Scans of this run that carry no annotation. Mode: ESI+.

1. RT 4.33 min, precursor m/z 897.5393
mz <- c(89.0591, 102.0659, 124.0794, 133.0844, 155.0979, 177.1129, 221.1366, 243.1515, 265.1637, 299.1357)
intensity <- c(100, 34, 35, 54, 29, 69, 29, 22, 34, 45)

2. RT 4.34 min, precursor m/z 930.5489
mz <- c(87.0425, 89.0581, 102.0648, 133.0835, 168.1058, 177.1099, 221.1337, 265.1646, 928.0541, 928.7844)
intensity <- c(28, 76, 20, 100, 20, 65, 46, 35, 25, 20)

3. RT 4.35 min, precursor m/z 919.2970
mz <- c(87.0430, 89.0575, 124.0792, 133.0842, 177.1089, 199.1242, 219.1196, 221.1377, 299.1384, 801.8547)
intensity <- c(27, 100, 36, 95, 58, 20, 22, 49, 56, 18)

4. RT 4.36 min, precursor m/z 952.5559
mz <- c(87.0423, 89.0582, 117.0894, 133.0837, 146.0907, 177.1085, 221.1357, 243.1478, 265.1597, 951.0177)
intensity <- c(54, 77, 25, 100, 26, 45, 29, 18, 28, 16)

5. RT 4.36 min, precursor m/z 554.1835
mz <- c(80.0523, 87.0422, 89.0575, 102.0655, 124.0783, 133.0831, 146.0910, 155.0962, 168.1035, 177.1088)
intensity <- c(30, 22, 100, 45, 43, 100, 35, 19, 15, 49)

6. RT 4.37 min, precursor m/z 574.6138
mz <- c(80.0525, 87.0416, 89.0577, 102.0653, 124.0782, 133.0831, 146.0908, 155.0958, 177.1083, 221.1341)
intensity <- c(25, 19, 80, 37, 49, 100, 35, 22, 60, 20)

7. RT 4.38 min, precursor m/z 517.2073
mz <- c(80.0529, 89.0583, 102.0654, 124.0777, 133.0831, 142.9366, 146.0900, 155.0959, 177.1085, 210.1116)
intensity <- c(29, 83, 42, 20, 100, 30, 32, 27, 59, 18)

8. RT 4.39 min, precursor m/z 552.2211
mz <- c(80.0537, 89.0573, 102.0657, 124.0786, 133.0842, 146.0917, 177.1103, 413.2289, 511.1984, 529.2050)
intensity <- c(36, 83, 48, 69, 100, 45, 74, 40, 29, 74)

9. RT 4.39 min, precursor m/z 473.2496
mz <- c(124.0778, 133.0835, 137.1332, 146.0921, 161.1287, 199.1227, 357.2726, 358.2754, 375.2887, 376.2906)
intensity <- c(9, 8, 11, 21, 20, 10, 100, 31, 14, 11)

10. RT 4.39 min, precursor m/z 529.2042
mz <- c(87.0430, 89.0579, 102.0659, 124.0791, 133.0829, 146.0931, 155.0964, 166.0862, 168.1057, 177.1092)
intensity <- c(25, 100, 73, 64, 87, 52, 25, 25, 34, 56)

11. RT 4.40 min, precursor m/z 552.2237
mz <- c(89.0580, 102.0674, 124.0792, 133.0836, 146.0927, 177.1106, 413.2324, 511.2019, 529.2087, 530.2078)
intensity <- c(64, 28, 32, 80, 44, 57, 41, 29, 100, 23)

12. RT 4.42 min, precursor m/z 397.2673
mz <- c(89.0583, 133.0778, 158.0986, 177.0800, 263.2009, 337.1200, 357.2739, 366.9911, 373.1051, 397.2680)
intensity <- c(5, 4, 4, 4, 4, 5, 13, 7, 5, 100)

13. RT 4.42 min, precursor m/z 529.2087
mz <- c(80.0518, 87.0432, 89.0583, 102.0665, 124.0790, 133.0832, 146.0927, 155.0977, 168.1067, 177.1095)
intensity <- c(33, 19, 76, 61, 44, 100, 42, 22, 17, 64)

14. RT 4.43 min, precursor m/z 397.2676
mz <- c(133.1040, 133.9657, 135.1158, 174.0698, 193.1246, 254.9248, 357.2821, 377.1844, 395.2156, 397.2655)
intensity <- c(4, 6, 6, 4, 4, 5, 9, 4, 11, 100)

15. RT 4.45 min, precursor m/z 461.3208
mz <- c(120.0868, 133.0859, 174.1363, 207.0550, 284.8954, 336.0797, 357.1124, 409.2698, 445.1896, 461.3180)
intensity <- c(4, 10, 5, 5, 6, 5, 8, 9, 5, 100)

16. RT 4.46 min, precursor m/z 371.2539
mz <- c(159.1125, 171.1131, 185.1300, 237.1594, 245.1545, 335.2291, 348.9999, 353.2453, 354.2480, 355.2617)
intensity <- c(14, 15, 15, 18, 24, 15, 18, 100, 29, 22)

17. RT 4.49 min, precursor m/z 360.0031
mz <- c(83.0755, 110.9776, 121.1048, 133.0958, 180.1241, 221.1589, 223.1631, 263.0541, 340.2719, 358.2797)
intensity <- c(12, 11, 13, 14, 13, 12, 12, 12, 12, 100)

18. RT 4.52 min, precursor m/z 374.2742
mz <- c(145.1003, 159.1152, 199.1465, 213.1621, 239.1780, 245.1517, 254.2008, 355.2604, 356.2637, 374.2747)
intensity <- c(6, 6, 7, 8, 10, 7, 7, 100, 27, 10)

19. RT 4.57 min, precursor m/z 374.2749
mz <- c(145.1000, 159.1158, 199.1477, 213.1625, 239.1775, 245.1519, 254.2018, 355.2615, 356.2646, 374.2762)
intensity <- c(6, 7, 6, 7, 11, 8, 7, 100, 28, 9)

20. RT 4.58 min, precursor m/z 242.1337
mz <- c(133.0975, 159.1131, 164.0706, 183.0914, 190.0905, 197.0989, 215.1189, 224.1236, 233.1293, 242.1310)
intensity <- c(7, 7, 8, 12, 10, 13, 17, 100, 63, 62)

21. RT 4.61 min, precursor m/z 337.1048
mz <- c(125.1151, 180.1031, 181.1078, 222.0404, 300.1148, 316.1363, 325.1550, 327.1963, 335.2280, 337.1047)
intensity <- c(2, 12, 2, 3, 3, 5, 2, 3, 3, 100)

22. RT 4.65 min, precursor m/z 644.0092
mz <- c(80.0548, 89.0598, 133.0873, 144.0797, 146.0949, 177.1077, 180.1008, 221.1347, 392.1382, 644.0090)
intensity <- c(12, 16, 12, 16, 28, 17, 10, 18, 10, 100)

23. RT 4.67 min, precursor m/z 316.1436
mz <- c(124.0766, 138.0909, 149.0603, 150.0631, 166.0805, 180.1020, 181.1010, 240.0543, 303.1700, 304.1822)
intensity <- c(17, 10, 58, 10, 9, 100, 14, 41, 34, 11)

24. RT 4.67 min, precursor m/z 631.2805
mz <- c(89.0611, 133.0842, 155.0959, 168.1074, 177.1136, 243.1618, 347.1276, 365.1369, 377.1384, 631.2762)
intensity <- c(22, 27, 19, 20, 51, 20, 57, 74, 20, 100)

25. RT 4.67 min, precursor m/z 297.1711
mz <- c(125.0847, 126.0908, 131.0697, 154.0747, 166.0866, 167.0877, 180.1011, 235.1285, 255.1405, 291.1703)
intensity <- c(34, 67, 21, 83, 100, 25, 66, 51, 22, 24)

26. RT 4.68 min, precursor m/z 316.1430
mz <- c(124.0751, 149.0602, 150.0626, 180.1022, 181.1078, 204.0299, 222.0418, 240.0509, 242.0689, 303.1605)
intensity <- c(11, 45, 14, 100, 24, 18, 12, 21, 12, 12)

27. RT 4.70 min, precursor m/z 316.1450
mz <- c(149.0579, 166.0847, 180.1016, 183.1401, 196.0618, 240.0537, 255.1566, 258.0686, 303.1733, 304.1736)
intensity <- c(100, 10, 73, 7, 7, 43, 13, 11, 33, 26)

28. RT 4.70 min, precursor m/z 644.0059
mz <- c(89.0582, 124.0788, 133.0870, 177.1042, 221.1266, 258.1327, 275.1022, 536.6422, 545.0021, 644.0091)
intensity <- c(11, 9, 25, 20, 13, 10, 10, 10, 12, 100)

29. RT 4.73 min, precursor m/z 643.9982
mz <- c(80.0551, 89.0618, 111.0719, 133.9553, 161.1185, 175.1121, 259.1557, 579.1249, 605.3654, 641.0096)
intensity <- c(100, 96, 52, 48, 52, 74, 48, 58, 48, 52)

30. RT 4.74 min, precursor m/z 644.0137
mz <- c(89.0603, 124.0796, 155.1031, 177.1123, 188.1019, 190.9475, 243.1487, 250.8348, 271.2130, 644.0127)
intensity <- c(10, 17, 11, 18, 7, 8, 8, 10, 7, 100)

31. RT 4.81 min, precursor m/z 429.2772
mz <- c(144.9778, 173.0820, 241.1048, 271.1113, 279.0638, 279.1326, 317.9370, 322.2169, 353.9457, 427.2423)
intensity <- c(70, 64, 87, 70, 100, 81, 60, 79, 62, 72)

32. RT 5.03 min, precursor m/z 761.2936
mz <- c(184.0643, 271.1467, 299.1404, 300.1450, 301.1474, 475.1689, 476.1763, 759.2706)
intensity <- c(5, 8, 100, 25, 4, 46, 22, 5)

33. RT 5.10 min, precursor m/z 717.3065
mz <- c(257.1310, 263.9706, 299.1389, 300.1351, 364.6863, 431.1838, 432.1890, 585.2631, 586.2631, 717.3134)
intensity <- c(5, 4, 100, 14, 5, 13, 5, 6, 5, 4)

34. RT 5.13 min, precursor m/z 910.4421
mz <- c(122.0600, 294.0767, 299.2577, 300.2679, 421.1407, 518.2900, 519.2935, 892.4427, 893.4456, 910.4399)
intensity <- c(19, 14, 68, 12, 12, 100, 19, 12, 14, 63)

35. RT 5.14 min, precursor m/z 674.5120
mz <- c(117.0944, 175.1321, 177.1124, 287.9897, 417.7541, 539.2469, 586.3345, 629.6033, 640.8683, 674.5059)
intensity <- c(36, 46, 44, 36, 34, 32, 33, 31, 37, 100)

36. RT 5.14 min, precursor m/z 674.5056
mz <- c(80.0492, 100.9467, 133.0815, 162.1175, 175.1375, 397.0904, 509.7292, 591.0408, 607.3870, 674.5069)
intensity <- c(45, 39, 61, 38, 42, 42, 43, 41, 38, 100)

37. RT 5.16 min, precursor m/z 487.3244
mz <- c(149.0659, 162.1110, 174.0624, 220.0562, 403.9543, 427.1961, 447.2242, 449.2494, 485.2697, 487.3261)
intensity <- c(9, 93, 8, 9, 11, 11, 8, 11, 16, 100)

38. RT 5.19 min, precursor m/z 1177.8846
mz <- c(357.2793, 358.2835, 375.2901, 785.5938, 786.5974, 787.5953)
intensity <- c(100, 29, 9, 39, 17, 5)

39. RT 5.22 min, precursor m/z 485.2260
mz <- c(162.1140, 197.0966, 221.1728, 253.1939, 289.9552, 324.1990, 384.3283, 437.2589, 465.2172, 483.2481)
intensity <- c(100, 14, 12, 12, 10, 10, 13, 16, 11, 25)

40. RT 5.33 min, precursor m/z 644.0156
mz <- c(165.0934, 166.0658, 299.1114, 328.9101, 374.9818, 477.4928, 522.9903, 610.0801, 612.3219, 644.0081)
intensity <- c(20, 10, 10, 13, 11, 13, 18, 11, 10, 100)

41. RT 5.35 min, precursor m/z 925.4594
mz <- c(122.0599, 152.0689, 188.0933, 313.2754, 514.3035, 532.3025, 533.3044, 562.3054, 921.9968, 925.4492)
intensity <- c(12, 16, 16, 82, 11, 100, 18, 22, 15, 31)

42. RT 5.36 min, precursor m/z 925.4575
mz <- c(152.0711, 220.0361, 313.2745, 314.2746, 514.3001, 532.3052, 533.3044, 562.3129, 906.4410, 925.4604)
intensity <- c(14, 11, 100, 24, 23, 100, 27, 15, 13, 61)

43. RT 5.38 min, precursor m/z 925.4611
mz <- c(152.0692, 220.0368, 313.2737, 314.2758, 514.2933, 532.3028, 533.3071, 562.3127, 906.4515, 925.4620)
intensity <- c(14, 17, 100, 14, 15, 99, 47, 16, 15, 81)

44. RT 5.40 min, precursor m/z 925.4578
mz <- c(220.0351, 294.0772, 313.2742, 314.2798, 514.2972, 532.3010, 533.3079, 562.3052, 922.0067, 925.4579)
intensity <- c(18, 20, 99, 25, 39, 100, 33, 22, 34, 51)

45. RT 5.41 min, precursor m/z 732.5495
mz <- c(95.0903, 117.0892, 170.0821, 175.1270, 198.0574, 233.1744, 334.0470, 365.1620, 445.7884, 732.5442)
intensity <- c(50, 45, 49, 50, 42, 43, 39, 46, 39, 100)

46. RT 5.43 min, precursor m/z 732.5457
mz <- c(136.0124, 175.1396, 184.0726, 267.0072, 299.1373, 404.9259, 465.3327, 689.0426, 716.8837, 732.5435)
intensity <- c(36, 35, 100, 52, 36, 34, 33, 33, 39, 88)

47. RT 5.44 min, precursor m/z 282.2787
mz <- c(93.0717, 95.0885, 101.0598, 107.0867, 111.0783, 183.1042, 189.1799, 195.0304, 252.2688, 282.2819)
intensity <- c(7, 7, 10, 8, 8, 9, 7, 17, 14, 100)

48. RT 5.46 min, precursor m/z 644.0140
mz <- c(80.0568, 178.1039, 191.1157, 219.0244, 273.9518, 286.1779, 379.3415, 395.3244, 640.2752, 644.0107)
intensity <- c(11, 11, 13, 10, 12, 11, 15, 10, 11, 100)

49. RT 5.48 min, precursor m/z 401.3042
mz <- c(145.0998, 157.1039, 183.1172, 237.1594, 239.1760, 319.2380, 337.2536, 383.2979, 383.3429, 384.3011)
intensity <- c(10, 17, 14, 11, 13, 11, 14, 100, 19, 18)

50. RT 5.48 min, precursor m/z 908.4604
mz <- c(122.0577, 220.0342, 516.2218, 516.3064, 517.3137, 546.3176, 744.3969, 860.9841, 863.5575, 908.4604)
intensity <- c(16, 22, 14, 100, 13, 30, 16, 9, 9, 58)

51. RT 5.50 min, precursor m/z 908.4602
mz <- c(122.0628, 152.0704, 220.0342, 276.0634, 516.3074, 517.3164, 546.3227, 811.1521, 890.4513, 908.4637)
intensity <- c(21, 25, 31, 25, 100, 21, 22, 14, 16, 51)

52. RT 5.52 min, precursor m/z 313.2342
mz <- c(95.0482, 105.0321, 123.0829, 140.1668, 149.0595, 211.1324, 283.1190, 292.0269, 293.2065, 313.2351)
intensity <- c(9, 12, 8, 9, 41, 8, 11, 11, 35, 100)

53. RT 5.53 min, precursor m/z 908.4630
mz <- c(239.8446, 272.1133, 516.3130, 517.3073, 534.5305, 546.3188, 547.3242, 794.8107, 890.4793, 908.4706)
intensity <- c(11, 10, 100, 11, 11, 29, 10, 11, 14, 52)

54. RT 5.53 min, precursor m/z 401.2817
mz <- c(133.0613, 157.0273, 187.9659, 241.0237, 377.0014, 381.3101, 383.3322, 384.3314, 399.3121, 401.2849)
intensity <- c(10, 6, 6, 8, 7, 6, 14, 9, 12, 100)

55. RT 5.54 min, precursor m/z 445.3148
mz <- c(120.0708, 205.1768, 264.2678, 410.3309, 415.5051, 428.3464, 429.3480, 430.3538, 443.1903, 445.3131)
intensity <- c(9, 8, 17, 13, 8, 21, 9, 8, 9, 100)

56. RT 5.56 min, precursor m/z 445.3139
mz <- c(167.0336, 250.0116, 268.0030, 274.2599, 278.2790, 278.3030, 369.2156, 410.3192, 428.3354, 445.3121)
intensity <- c(9, 10, 9, 9, 9, 9, 8, 14, 14, 100)

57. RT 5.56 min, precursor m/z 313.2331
mz <- c(95.0901, 105.0303, 110.9154, 126.0595, 149.0583, 183.1008, 196.1071, 207.0019, 295.2272, 303.6780)
intensity <- c(52, 40, 29, 31, 100, 34, 29, 31, 32, 56)

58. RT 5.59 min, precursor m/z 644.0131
mz <- c(89.0605, 120.0815, 133.0928, 454.7236, 523.2372, 539.2651, 559.2627, 602.4978, 616.3181, 644.0104)
intensity <- c(6, 10, 8, 6, 9, 9, 6, 7, 7, 100)

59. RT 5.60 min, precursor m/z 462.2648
mz <- c(117.9962, 120.9657, 223.0741, 299.2565, 306.2654, 419.1784, 419.2260, 420.2205, 456.0708, 460.2777)
intensity <- c(32, 24, 29, 57, 49, 31, 100, 33, 27, 26)

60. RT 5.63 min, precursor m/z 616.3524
mz <- c(247.9336, 267.9416, 287.9530, 289.9486, 290.9270, 313.2744, 349.9659, 393.9669, 540.0079, 616.3498)
intensity <- c(83, 62, 59, 60, 56, 76, 56, 57, 62, 100)

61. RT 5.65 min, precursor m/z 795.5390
mz <- c(188.1056, 349.9982, 394.9997, 489.2144, 516.2394, 541.0682, 563.3923, 691.4356, 751.8390, 795.5421)
intensity <- c(5, 5, 5, 5, 4, 5, 5, 5, 5, 100)

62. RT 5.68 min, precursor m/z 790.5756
mz <- c(168.0389, 233.1788, 291.1279, 306.9313, 313.1296, 530.0999, 625.8165, 657.3653, 666.2177, 790.5862)
intensity <- c(48, 58, 33, 41, 38, 40, 38, 38, 36, 100)

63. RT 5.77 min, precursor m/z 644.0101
mz <- c(166.0943, 190.9527, 206.9935, 317.0631, 368.3528, 539.2709, 557.2880, 610.4755, 613.3544, 644.0123)
intensity <- c(28, 12, 12, 20, 12, 42, 19, 12, 19, 100)

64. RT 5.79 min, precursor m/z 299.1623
mz <- c(95.0825, 107.0902, 178.9636, 252.2695, 254.2827, 257.1527, 270.2791, 282.2795, 284.2917, 299.1651)
intensity <- c(15, 15, 13, 23, 15, 12, 52, 100, 11, 50)

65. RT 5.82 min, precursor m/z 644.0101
mz <- c(188.0954, 298.9169, 339.2978, 430.2660, 539.2749, 540.2782, 557.2786, 616.3100, 642.3626, 644.0068)
intensity <- c(11, 12, 16, 12, 39, 11, 24, 12, 23, 100)

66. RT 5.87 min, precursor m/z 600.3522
mz <- c(136.0764, 172.0952, 234.0583, 313.2708, 528.3137, 546.3149, 547.3191, 564.3244, 565.3473, 600.3522)
intensity <- c(21, 28, 25, 79, 36, 100, 31, 30, 22, 69)

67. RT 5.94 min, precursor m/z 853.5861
mz <- c(169.0166, 235.0112, 245.1179, 443.2436, 485.2453, 504.9851, 698.6550, 741.9977, 754.3996, 853.5843)
intensity <- c(5, 4, 4, 4, 4, 4, 4, 4, 4, 100)

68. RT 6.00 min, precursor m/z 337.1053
mz <- c(95.0522, 137.0715, 167.0885, 193.1125, 205.1978, 225.0600, 249.1814, 307.3244, 312.9124, 337.1045)
intensity <- c(4, 3, 3, 4, 4, 3, 4, 4, 3, 100)

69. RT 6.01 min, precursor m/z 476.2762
mz <- c(120.9610, 127.0399, 195.0036, 313.2706, 337.2731, 433.1499, 433.2307, 434.2361, 435.2366, 476.2797)
intensity <- c(16, 18, 25, 53, 13, 13, 97, 42, 16, 100)

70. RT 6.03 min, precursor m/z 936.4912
mz <- c(122.0588, 220.0399, 276.0654, 299.1369, 440.2688, 456.8018, 544.3363, 545.3359, 574.3503, 936.4969)
intensity <- c(17, 37, 37, 23, 14, 14, 100, 29, 17, 68)

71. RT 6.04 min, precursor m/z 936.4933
mz <- c(152.0724, 188.0915, 220.0353, 276.0631, 475.1722, 544.3427, 545.3397, 546.3611, 574.3417, 936.4800)
intensity <- c(13, 9, 16, 10, 19, 100, 32, 23, 10, 43)

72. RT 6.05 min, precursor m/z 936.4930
mz <- c(122.0603, 152.0722, 220.0388, 276.0623, 475.1788, 544.3361, 545.3404, 546.3700, 574.3470, 936.4900)
intensity <- c(34, 34, 20, 16, 17, 59, 30, 19, 38, 100)

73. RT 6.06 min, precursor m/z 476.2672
mz <- c(120.9655, 172.9541, 195.0048, 313.2732, 339.2926, 381.7576, 415.2269, 433.2313, 434.2380, 476.2740)
intensity <- c(10, 10, 9, 26, 19, 10, 25, 71, 22, 100)

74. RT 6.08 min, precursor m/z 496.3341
mz <- c(104.1070, 125.0010, 184.0753, 313.2719, 314.2756, 456.0114, 478.3348, 493.3274, 496.3401)
intensity <- c(18, 13, 100, 10, 4, 4, 4, 6, 94)

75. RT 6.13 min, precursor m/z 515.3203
mz <- c(97.0991, 104.1068, 268.0597, 279.0978, 313.2644, 366.1401, 456.8806, 459.2538, 513.4558, 515.3196)
intensity <- c(3, 13, 3, 3, 6, 3, 3, 20, 3, 100)

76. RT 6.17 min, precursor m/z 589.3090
mz <- c(180.1021, 299.1406, 300.1423, 301.1525, 302.1549, 303.1716, 343.1673, 464.2137, 466.2303, 589.3036)
intensity <- c(21, 100, 31, 49, 11, 37, 11, 17, 9, 10)

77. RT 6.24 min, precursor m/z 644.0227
mz <- c(185.1039, 206.8234, 227.8821, 294.8364, 329.9641, 481.2250, 559.0501, 560.3325, 642.4171, 644.0140)
intensity <- c(11, 9, 10, 15, 10, 9, 11, 11, 15, 100)

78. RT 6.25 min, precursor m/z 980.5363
mz <- c(104.1072, 188.0939, 220.0365, 250.0496, 369.3458, 421.6774, 588.3994, 594.1835, 612.1935, 980.5369)
intensity <- c(21, 15, 100, 34, 16, 13, 16, 15, 16, 71)

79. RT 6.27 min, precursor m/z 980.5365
mz <- c(142.0301, 220.0369, 250.0482, 268.0524, 430.1207, 432.1449, 594.1524, 612.1828, 802.9732, 980.5305)
intensity <- c(8, 100, 8, 8, 7, 7, 9, 6, 6, 65)

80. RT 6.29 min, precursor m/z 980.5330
mz <- c(122.0604, 188.0896, 220.0363, 221.0374, 250.0485, 268.0609, 286.0687, 448.1246, 612.1832, 980.5471)
intensity <- c(9, 7, 100, 10, 7, 8, 5, 9, 9, 32)

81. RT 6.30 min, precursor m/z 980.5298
mz <- c(122.0604, 220.0366, 250.0450, 268.0698, 430.1115, 448.1247, 450.1230, 466.1409, 562.2883, 612.1929)
intensity <- c(11, 100, 16, 5, 10, 6, 7, 6, 6, 12)

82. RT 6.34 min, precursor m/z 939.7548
mz <- c(321.2085, 339.2204, 340.2238, 345.2400, 357.2323, 358.2351, 375.2434, 639.4870, 640.4910, 641.4927)
intensity <- c(7, 42, 8, 12, 49, 10, 22, 100, 38, 8)

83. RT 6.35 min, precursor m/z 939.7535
mz <- c(299.1409, 321.2099, 339.2198, 357.2332, 358.2374, 375.2396, 475.1776, 639.4869, 640.4882, 641.4865)
intensity <- c(12, 6, 38, 58, 7, 28, 8, 100, 38, 15)

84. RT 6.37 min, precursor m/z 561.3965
mz <- c(213.1148, 219.0927, 249.0141, 391.2629, 419.1012, 441.2434, 487.9605, 494.9964, 559.0792, 561.3966)
intensity <- c(10, 8, 8, 9, 11, 8, 9, 9, 9, 100)

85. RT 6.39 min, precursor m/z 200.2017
mz <- c(76.9274, 143.1014, 143.9713, 155.9790, 163.1441, 175.0388, 177.9761, 182.1885, 184.0761, 200.1991)
intensity <- c(5, 6, 6, 7, 6, 5, 5, 11, 7, 100)

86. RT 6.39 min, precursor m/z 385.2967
mz <- c(185.0784, 203.1816, 254.1493, 349.0112, 357.2255, 369.2029, 374.1700, 383.1424, 383.7679, 385.2910)
intensity <- c(9, 6, 8, 7, 7, 8, 6, 7, 7, 100)

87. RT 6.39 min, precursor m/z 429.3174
mz <- c(97.1029, 137.1398, 198.1022, 254.0629, 263.2653, 340.2042, 359.2885, 382.2973, 399.9289, 429.3206)
intensity <- c(12, 12, 10, 10, 12, 10, 10, 10, 11, 100)

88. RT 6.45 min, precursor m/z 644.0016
mz <- c(108.0496, 122.0603, 228.1341, 238.0227, 314.9254, 326.2864, 382.2480, 477.2277, 550.8018, 602.0187)
intensity <- c(68, 75, 66, 77, 68, 68, 68, 80, 100, 66)

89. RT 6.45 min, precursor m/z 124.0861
mz <- c(113.0181, 124.0870)
intensity <- c(8, 100)

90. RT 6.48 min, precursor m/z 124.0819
mz <- c(123.0944, 123.9650, 124.0209, 124.0395, 124.0858)
intensity <- c(12, 4, 4, 5, 100)

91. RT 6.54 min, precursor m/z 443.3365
mz <- c(90.9752, 207.1874, 215.1720, 221.1862, 267.2967, 276.9863, 337.2276, 406.1529, 441.3724, 443.3334)
intensity <- c(6, 7, 9, 7, 7, 6, 6, 6, 35, 100)

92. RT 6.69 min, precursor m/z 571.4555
mz <- c(133.0855, 144.0781, 162.1111, 300.1433, 313.2750, 319.2017, 371.1810, 371.2285, 372.2339, 560.6505)
intensity <- c(100, 16, 20, 20, 30, 16, 16, 61, 31, 19)

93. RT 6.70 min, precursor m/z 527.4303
mz <- c(106.0509, 184.0719, 245.8042, 327.2012, 341.3041, 421.2638, 508.2976, 510.4107, 525.3554, 525.8511)
intensity <- c(31, 15, 17, 97, 47, 27, 22, 27, 100, 47)

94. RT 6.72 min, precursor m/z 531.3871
mz <- c(122.0238, 164.0106, 177.0217, 208.0026, 219.1230, 238.2188, 352.9196, 459.2969, 524.8236, 531.3885)
intensity <- c(5, 4, 5, 3, 3, 3, 4, 4, 4, 100)

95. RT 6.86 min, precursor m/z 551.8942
mz <- c(99.0777, 136.0746, 145.0439, 175.1348, 215.1456, 250.0447, 286.2537, 369.3470, 549.2777, 550.3740)
intensity <- c(45, 54, 51, 79, 100, 42, 45, 65, 59, 42)

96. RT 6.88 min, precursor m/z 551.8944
mz <- c(117.0925, 171.0570, 184.0667, 184.0869, 291.3230, 302.2005, 402.2713, 430.2123, 485.3429, 544.3813)
intensity <- c(63, 71, 65, 80, 100, 61, 59, 53, 59, 63)

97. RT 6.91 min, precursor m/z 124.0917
mz <- c(83.0569, 84.0431, 98.0599, 113.9659)
intensity <- c(100, 96, 96, 77)

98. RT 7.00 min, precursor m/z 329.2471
mz <- c(81.0706, 95.0849, 109.1017, 143.0871, 161.1388, 173.1322, 187.1479, 189.1302, 207.1377, 329.2438)
intensity <- c(13, 23, 23, 12, 15, 14, 22, 13, 13, 100)

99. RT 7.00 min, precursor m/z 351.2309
mz <- c(184.0720, 256.2737, 264.2665, 265.2751, 315.1531, 330.3357, 331.3011, 333.2581, 339.2938, 351.2294)
intensity <- c(15, 8, 12, 9, 10, 10, 17, 8, 9, 100)

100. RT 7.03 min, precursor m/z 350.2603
mz <- c(85.0998, 131.0024, 193.1299, 239.2321, 313.2715, 314.2663, 315.2867, 331.2211, 331.2956, 350.2590)
intensity <- c(13, 17, 15, 34, 15, 17, 12, 31, 21, 100)

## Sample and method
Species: Homo sapiens
Mass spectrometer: impact
Study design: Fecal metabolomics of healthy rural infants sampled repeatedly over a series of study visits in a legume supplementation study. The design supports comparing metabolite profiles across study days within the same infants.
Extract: ethanol-water (9:1)
Clinical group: healthy
Method: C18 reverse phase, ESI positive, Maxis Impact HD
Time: day 18
Material: feces
Data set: Malawi Legume Study
Keywords: Stool, metabolomics
